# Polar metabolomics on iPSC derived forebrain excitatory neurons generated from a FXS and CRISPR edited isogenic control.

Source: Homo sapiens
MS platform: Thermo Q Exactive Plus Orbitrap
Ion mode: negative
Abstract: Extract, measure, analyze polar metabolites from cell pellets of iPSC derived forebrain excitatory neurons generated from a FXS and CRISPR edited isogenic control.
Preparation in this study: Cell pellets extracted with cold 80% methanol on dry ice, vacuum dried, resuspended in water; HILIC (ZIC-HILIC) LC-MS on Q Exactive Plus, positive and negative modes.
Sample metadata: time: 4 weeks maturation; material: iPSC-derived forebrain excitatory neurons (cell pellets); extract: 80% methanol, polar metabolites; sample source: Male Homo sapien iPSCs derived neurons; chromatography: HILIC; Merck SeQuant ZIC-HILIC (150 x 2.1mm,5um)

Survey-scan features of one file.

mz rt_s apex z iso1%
236.124 295 3.7e4 - -
79.956 295 3.5e4 - -
457.097 295 3.8e4 - -
117.020 296 1.8e5 - -
416.098 296 1.1e5 - -
162.055 296 7.4e4 - -
182.012 296 6.7e4 - -
126.019 296 6.6e4 - -
139.006 296 5.8e4 - -
353.115 296 5.5e4 - -
151.039 296 5.4e4 - -
343.073 296 4.7e4 - -
146.060 296 4.0e4 - -
144.029 296 3.9e4 - -
175.025 296 3.6e4 - -
243.062 297 1.3e5 1 19
538.194 297 9.2e4 - -
84.027 297 7.1e4 - -
306.058 297 6.9e4 - -
178.073 297 6.0e4 - -
211.097 297 5.9e4 - -
126.030 297 5.7e4 - -
167.107 297 5.3e4 - -
137.054 297 5.3e4 - -
190.050 297 5.2e4 - -
208.062 297 5.1e4 - -
206.068 297 4.9e4 - -
153.066 297 4.6e4 - -
93.027 297 4.4e4 - -
118.065 297 4.3e4 - -
144.066 297 4.3e4 - -
160.087 297 4.2e4 - -
284.031 297 3.8e4 - -
236.079 297 3.6e4 - -
109.051 297 3.6e4 - -
457.271 297 3.6e4 - -
180.066 299 2.7e5 - -
204.064 299 2.6e5 - -
375.160 299 1.2e5 1 22
135.970 299 1.1e5 - -
